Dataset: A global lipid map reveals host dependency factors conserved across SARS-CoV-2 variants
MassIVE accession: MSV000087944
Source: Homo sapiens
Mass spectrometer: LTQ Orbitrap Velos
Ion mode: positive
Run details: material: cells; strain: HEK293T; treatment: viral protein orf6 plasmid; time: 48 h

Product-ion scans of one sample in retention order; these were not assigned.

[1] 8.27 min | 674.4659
299.2644 3
489.3228 10
522.4079 2
527.4021 19
531.3954 9
544.1000 15
545.2817 100
557.9517 4
559.5835 4
583.4939 21
590.2767 4
599.8332 8
601.1226 97
602.0281 6
603.7795 5
614.4887 4
615.5217 4
616.5149 4
617.4149 4
628.3282 5
629.5872 2
639.5479 32
644.4099 3
656.3599 22
657.3472 56
674.4661 8

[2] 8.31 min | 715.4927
239.2386 19
255.2040 11
267.3167 12
325.0699 10
326.0875 18
387.2574 14
427.3584 9
458.9851 28
463.5035 10
469.1857 13
492.3865 30
527.4863 21
539.2863 16
557.2437 23
593.2073 11
605.5252 19
612.2236 10
625.3607 23
630.3715 29
632.5637 19
633.5718 30
647.3741 21
652.4033 56
655.1653 65
657.6746 21
696.7432 52
697.7227 100
698.5302 17

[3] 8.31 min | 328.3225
117.0736 1
328.3227 100

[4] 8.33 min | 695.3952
333.0792 19
340.3690 12
402.0817 19
412.4337 19
506.2582 11
507.3209 30
526.7133 17
547.5856 13
551.6624 36
579.3766 16
580.4744 14
592.4064 15
605.6985 19
607.7750 11
610.2727 13
611.1255 35
613.2566 100
619.5712 18
631.2672 17
634.3942 67
635.4495 51
636.7720 18
637.4315 36
639.4548 17
650.9951 12
676.8074 32
677.7200 49
678.6725 24

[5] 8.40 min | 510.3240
184.0261 16
409.2260 100
448.3405 55
449.3736 27
465.7344 2
466.3401 43
467.3420 36
491.3976 9
492.3976 59
493.4936 13

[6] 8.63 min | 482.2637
104.1075 18
133.0869 4
160.9644 2
167.9804 45
184.0753 4
295.0001 2
421.2108 100
439.2256 5
482.2659 71

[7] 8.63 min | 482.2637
104.1088 5
167.9537 10
283.2579 6
421.2301 100
464.4698 5
465.3819 15

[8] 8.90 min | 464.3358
132.8446 3
144.9993 3
152.8755 3
155.0112 6
156.1390 10
171.1398 4
184.9985 3
225.7698 3
228.9646 3
292.3014 100
309.6677 3
310.3116 45
324.0537 4
341.0523 3
350.3713 5
353.8675 3
358.2445 3
390.2793 16
402.1113 3
423.7430 3
442.8790 3
446.3046 23

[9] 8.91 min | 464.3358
310.2988 11
376.0756 2
377.2405 100
446.3194 31

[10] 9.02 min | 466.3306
222.0581 4
378.3019 20
379.3520 100
381.3479 4
382.8465 2
384.3247 8
406.0184 4
408.4566 3
410.2331 2
431.2813 6
446.6768 2
448.4696 20
449.5014 12
457.8710 3

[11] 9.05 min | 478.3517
109.1086 10
278.1766 8
294.2465 13
297.1580 8
301.2626 29
302.2487 9
303.2650 10
314.3902 9
322.0742 7
334.1766 5
361.1220 9
372.9203 13
377.2594 100
388.4238 6
393.0215 8
393.9239 13
397.0317 7
406.4950 8
417.0612 6
418.3214 15
430.1598 9
434.5092 14
436.3681 7
437.2473 6
443.4193 51
459.2917 7
460.4076 88
461.4393 20

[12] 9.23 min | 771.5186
281.2815 6
363.2153 7
425.2953 6
461.1852 8
465.8834 7
499.5376 6
501.1934 8
530.1771 100
585.3506 11
586.5253 22
631.5027 7
642.5012 15
674.0878 13
686.4226 8
687.0397 11
689.5211 38
697.2614 7
711.2584 15
712.2596 7
713.2252 23
713.8474 7
727.1752 9
728.2654 7
735.3755 11
740.0212 11
748.0920 6
753.7349 10
754.5417 10

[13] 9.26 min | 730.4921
379.2700 8
471.3315 2
489.2745 13
527.3555 19
544.0996 10
545.1899 57
583.3996 58
599.3425 9
600.6317 50
601.3425 100
602.4755 2
603.8691 2
639.5821 8
655.2088 3
656.3257 9
657.4791 8
695.5894 8
712.7364 11
713.6172 26

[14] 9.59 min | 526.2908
167.9805 23
185.9916 3
465.2377 100
483.2475 4
526.2906 85

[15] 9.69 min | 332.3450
87.1116 7
106.1234 36
107.1234 7
190.1415 13
247.1245 11
250.1020 45
251.0321 20
254.1036 10
260.9142 14
274.2430 20
314.3749 100
315.0914 5

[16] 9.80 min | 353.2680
128.9543 1
324.0587 1
324.1894 1
353.2678 100

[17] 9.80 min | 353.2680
123.1523 23
149.1170 11
153.1973 8
171.1570 6
172.1472 10
173.0719 19
179.0935 7
181.1095 13
202.9875 7
210.2184 8
221.1451 7
223.1257 6
235.1367 10
243.2703 10
247.2775 11
265.1970 19
267.2895 6
270.9997 11
279.2825 64
280.0965 10
281.2383 50
293.2039 6
295.3352 9
305.1281 13
310.7089 9
325.1488 9
335.1833 100
336.3554 12

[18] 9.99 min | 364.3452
253.2843 7
254.2916 21
271.3313 22
272.2922 100
289.3433 5
290.2917 60
345.3687 17
346.3604 55

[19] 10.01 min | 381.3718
108.1253 56
127.8300 54
128.9539 58
215.8669 60
261.7375 65
324.0583 100

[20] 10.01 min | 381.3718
99.1315 8
163.1706 4
172.1780 3
183.1333 3
196.2362 5
209.2672 10
237.2250 12
243.2503 4
245.1763 2
247.2418 5
251.2965 7
267.0969 3
277.2994 2
293.2657 2
297.1329 3
299.3720 7
303.2963 6
307.2820 4
308.2834 3
319.0636 5
320.7618 6
323.0645 4
329.2880 3
337.0585 7
346.4075 100
349.4155 6
372.3873 5
377.3122 5

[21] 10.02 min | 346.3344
93.1177 14
95.0193 50
97.0816 64
109.1168 18
121.1110 84
122.0763 29
125.1512 14
129.1472 25
135.1273 60
136.1118 42
144.1098 17
153.1832 15
155.2040 20
158.1951 34
163.2085 21
164.1956 21
183.1995 20
252.3009 22
270.3378 26
290.3392 100
327.3624 25
328.3752 68

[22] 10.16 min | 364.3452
99.1093 2
169.0717 2
270.1909 3
271.3105 17
272.3115 100
290.2381 56
346.3615 55

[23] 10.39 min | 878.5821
300.1934 6
471.3087 7
527.2626 35
529.5428 5
579.7003 7
581.0014 6
583.4340 9
605.6723 7
637.2588 30
675.5513 26
692.2215 27
693.3309 70
731.4499 89
746.7925 7
747.7120 13
748.7360 53
749.4957 100
787.6109 23
796.2779 16
797.3087 12
804.0740 6
805.1849 14
834.3467 5
835.4037 5
843.6959 15
860.7070 10
861.6373 8
865.1738 14

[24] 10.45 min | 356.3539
106.0886 23
200.1098 19
210.2080 5
249.2895 74
324.3621 23
337.3834 100

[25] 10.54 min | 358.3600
145.1805 3
287.3210 3
297.1441 8
298.3449 3
339.4069 100
340.4110 34

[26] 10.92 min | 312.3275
102.0923 1
312.3281 100

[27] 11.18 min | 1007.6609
285.1882 7
483.2723 6
619.3146 13
660.4280 5
661.6728 26
663.5062 9
707.3241 17
717.5118 17
737.1780 8
739.6281 49
753.8729 10
837.4831 8
865.2007 38
868.0259 12
903.8681 34
922.1442 11
925.4017 100
926.6387 9
931.5416 8
939.4417 19
943.4928 18
950.1154 15
964.1191 15
972.5573 28
989.8248 8

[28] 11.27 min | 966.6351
259.1889 7
264.9990 20
267.0544 4
299.3187 38
578.0439 14
591.0172 25
626.5802 43
664.2009 14
675.4359 8
806.5001 47
824.0928 39
826.4457 21
837.5529 7
852.6864 23
866.2779 8
879.9702 67
884.3720 100
890.0962 44
893.5401 73
898.8265 44
906.6731 61
907.3826 21
909.5078 10
925.7164 68
948.2995 42
949.4897 74

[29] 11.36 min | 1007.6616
389.2641 5
407.3225 3
571.3510 3
583.5312 8
643.2364 7
645.6902 27
701.5559 20
712.0090 2
724.4305 12
846.2267 7
891.4320 14
893.6139 29
913.3223 18
921.9781 3
923.1049 15
925.5366 100
935.4102 18
939.6067 41
947.6689 41
948.7166 11
965.6196 14
985.0743 9
989.3972 17

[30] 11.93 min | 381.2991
380.3520 100
380.3893 1
380.4235 1
380.4396 1
381.2986 58
381.3536 25
381.3917 1

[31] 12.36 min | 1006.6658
543.3384 12
599.4440 18
653.3553 30
675.4634 7
691.6350 8
708.0534 15
709.1187 74
709.8564 5
731.5372 22
747.4893 22
763.5284 11
764.7614 100
765.4088 96
766.5823 5
802.3884 5
803.4974 25
818.9101 5
819.9869 13
820.8001 26
821.5415 77
823.7811 9
843.5424 5
859.7284 8
888.4399 5
921.2690 6
933.5107 6
946.3873 5
989.9394 5

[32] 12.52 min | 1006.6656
527.3461 8
543.2604 20
570.5265 5
599.3517 9
604.3506 7
636.1819 13
653.2462 15
653.8682 7
655.3544 5
675.5911 8
690.5097 7
691.2971 20
708.4504 6
709.3460 39
731.5082 17
747.5513 12
763.4831 6
764.3771 16
765.2850 100
802.1280 7
820.3746 28
821.3769 52
841.5715 6
863.7161 6
924.3846 12
928.1526 8
948.4745 13
989.6895 6

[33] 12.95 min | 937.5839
259.1151 5
629.4656 12
637.4406 58
659.4261 100
661.5035 19

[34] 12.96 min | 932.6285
384.0302 26
391.2384 16
413.2257 12
581.3176 4
597.3735 33
672.6342 37
705.3499 19
785.5494 30
787.5538 13
788.3445 33
789.0893 22
830.6152 3
850.6823 6
858.7042 18
871.9203 9
874.5179 100
889.0832 33
902.6754 28
914.7263 83
915.4760 9

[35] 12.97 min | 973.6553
278.9916 33
474.3797 7
524.1350 8
537.2828 25
538.3425 14
555.4124 100
585.5949 21
597.3735 29
610.5159 17
617.4635 34
620.3453 7
823.6044 27
833.6777 17
853.6024 17
857.4080 27
877.7402 9
888.9883 59
891.5089 45
905.6379 8
910.4206 15
913.8121 28
914.7910 12
915.5485 26
937.5333 23
950.9374 42
954.4464 22
955.7601 66
973.6430 61

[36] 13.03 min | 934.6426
259.0367 10
361.0704 21
457.3807 16
504.1577 11
527.4922 26
563.2360 16
583.4371 26
635.4646 31
637.5958 18
639.4106 29
674.5670 12
675.4675 15
689.3541 14
693.3845 26
731.3989 34
749.2728 100
787.6151 27
805.6257 13
808.7261 56
816.8953 13
818.9441 19
852.5078 32
862.0648 15
874.3954 13
877.0638 46
899.6280 29
902.4485 16
927.3772 15

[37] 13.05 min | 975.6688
287.0924 37
464.3357 30
555.1087 11
617.3517 50
628.3276 75
649.3596 39
683.4564 21
719.7916 14
723.3233 13
858.1336 15
859.5319 12
883.7061 28
893.1448 79
896.9735 21
907.2274 4
915.3955 47
917.4697 53
932.7758 100
933.8951 13
940.0742 35
941.1170 12
943.3862 38
946.5508 51
948.8486 10
950.5936 58
958.1702 49

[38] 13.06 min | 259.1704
79.0992 11
95.0963 2
119.0105 9
171.1624 2
202.2317 6
203.1491 100
241.2805 44

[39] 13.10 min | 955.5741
311.0858 9
507.6096 9
523.1895 10
577.4543 13
597.4742 23
643.6887 7
654.3701 8
657.5685 14
663.5117 40
665.5047 14
671.1660 9
677.4510 100
700.5361 11
718.4069 8
731.4415 7
736.6083 17
737.5269 10
830.4024 15
839.7866 11
843.6166 15
854.7192 17
873.4872 24
895.8844 13
899.7812 36
913.7167 7
925.6136 26
927.6046 34
937.7957 8

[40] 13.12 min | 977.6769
295.1953 15
308.2833 26
339.1759 12
425.1003 9
557.3062 22
559.1920 10
613.4344 15
621.1057 10
629.4189 13
637.0132 47
647.6354 13
685.2465 100
693.2056 16
717.3842 19
726.2115 9
759.3861 27
797.4942 13
829.8636 21
851.7560 16
873.1545 18
889.8563 11
892.6006 11
895.4752 29
898.6981 35
919.7679 23
933.6478 12
941.4940 15
977.6840 30

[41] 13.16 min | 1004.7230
591.6011 22
636.8336 27
675.2627 56
692.2348 10
693.3836 21
727.0974 12
731.4539 14
744.4561 20
749.3153 29
762.6304 15
763.4438 9
774.6706 53
811.3656 9
830.6132 20
843.7500 17
893.5711 12
906.6837 21
919.8517 70
921.4468 13
922.5439 82
933.6230 33
944.6387 7
946.1407 100
947.6286 15
958.3895 41
961.1236 37
984.9608 24
987.2607 99

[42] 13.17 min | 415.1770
107.0176 72
119.0390 14
121.0889 4
132.9830 3
143.1320 2
145.1225 6
149.1014 20
159.0595 70
161.0286 9
171.0639 10
183.0827 3
185.1811 6
187.1173 3
189.1695 12
201.1385 33
207.1172 4
213.1367 7
219.0674 47
231.0983 33
249.1790 85
265.1712 4
267.1750 15
309.1380 100
357.2006 5
379.2617 3
397.3315 10
398.3699 6

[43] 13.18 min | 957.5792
333.3901 21
392.3497 10
629.3597 18
635.5872 13
664.3108 6
665.5009 15
677.4413 26
678.4937 51
679.4826 44
697.6445 7
731.5500 16
739.2783 24
813.1386 19
826.8640 11
839.6469 25
841.7935 35
867.3735 16
875.5852 62
889.2744 37
897.4729 8
899.7859 43
900.6216 34
901.6207 100
913.4650 9
915.3500 11
926.5450 12
927.5966 40
939.6191 48

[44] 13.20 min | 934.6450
471.3170 4
527.2109 11
583.4118 5
637.2021 11
639.3848 9
675.3063 7
691.2283 4
692.1981 9
693.2183 38
731.4429 34
747.0432 9
749.1012 100
749.9390 4
787.4728 13
803.9052 3
804.8077 9
805.4410 8
843.6116 11
860.7902 11
861.6224 2
899.6990 24

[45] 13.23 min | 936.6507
489.3445 16
528.4205 17
529.3821 8
584.4514 10
637.4543 21
638.4281 26
659.5067 42
661.6735 36
677.5516 8
692.8173 10
693.8609 40
694.5611 29
695.5031 29
731.2684 13
732.5056 30
733.6053 32
748.5871 16
750.2385 96
751.4461 100
754.6067 13
789.6276 56
799.8845 17
806.7289 17
807.4739 17
845.5427 11
876.3272 9
893.5088 21
901.8525 46

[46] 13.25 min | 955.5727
535.4202 2
551.3972 1
593.5386 2
661.3237 2
663.3698 4
677.4875 13
695.5837 1
843.5666 8
873.7441 2
895.7269 2
897.4404 3
898.5449 2
899.7229 62
922.1972 1
925.5500 5
955.5811 100

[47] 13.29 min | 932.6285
311.3445 4
335.1064 4
477.1755 12
519.4283 12
582.2189 27
601.2480 9
604.1461 18
646.8054 3
676.5474 3
716.7070 6
785.5259 6
786.8108 17
787.8222 39
811.2772 7
814.5034 8
843.5016 11
847.6664 14
849.4444 17
850.8601 27
851.4689 18
856.6754 13
872.5566 20
887.0497 3
896.6241 11
897.7762 8
900.5188 100
914.4865 30
916.1165 13

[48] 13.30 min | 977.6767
409.7486 38
499.0620 26
559.7195 60
603.5413 8
613.2284 69
616.6539 25
639.5401 9
646.9238 5
657.6038 24
671.4508 15
685.4517 86
721.2233 19
731.4285 6
812.9886 16
830.5809 23
837.6778 6
861.7475 30
878.5050 3
892.5682 44
895.5616 2
901.3528 28
917.4483 46
918.6639 25
919.4153 10
921.3633 9
947.7811 8
959.2419 100
960.6924 14

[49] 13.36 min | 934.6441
471.4177 12
605.5215 19
637.2524 10
646.2370 31
658.2869 26
692.2088 15
693.5097 10
705.3610 42
731.4023 29
749.5046 100
751.6772 17
789.7407 45
805.5168 13
829.8156 21
846.5558 20
849.4398 26
850.6240 38
852.4719 84
854.8659 22
871.3494 24
872.9130 20
874.5027 24
876.4953 15
890.5718 13
899.8589 18
915.9304 12
917.3384 9
918.8510 27

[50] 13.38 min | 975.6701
227.0335 3
287.7625 37
316.0403 5
360.1833 16
662.2328 10
663.5504 49
667.6630 33
685.5536 22
691.6505 32
727.7676 51
832.5301 68
857.3868 37
859.3762 28
893.4559 54
902.3546 34
907.4481 9
915.6570 15
917.3676 100
918.0406 47
918.7446 34
925.6447 60
931.5436 61
932.6482 13
956.8408 40
958.0464 81
958.7084 28

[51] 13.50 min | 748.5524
184.0566 64
410.3801 2
476.4420 23
494.3787 66
495.3059 2
504.4130 40
521.5397 4
522.4182 100
607.5569 2
630.3012 2
729.6547 4
730.6112 23
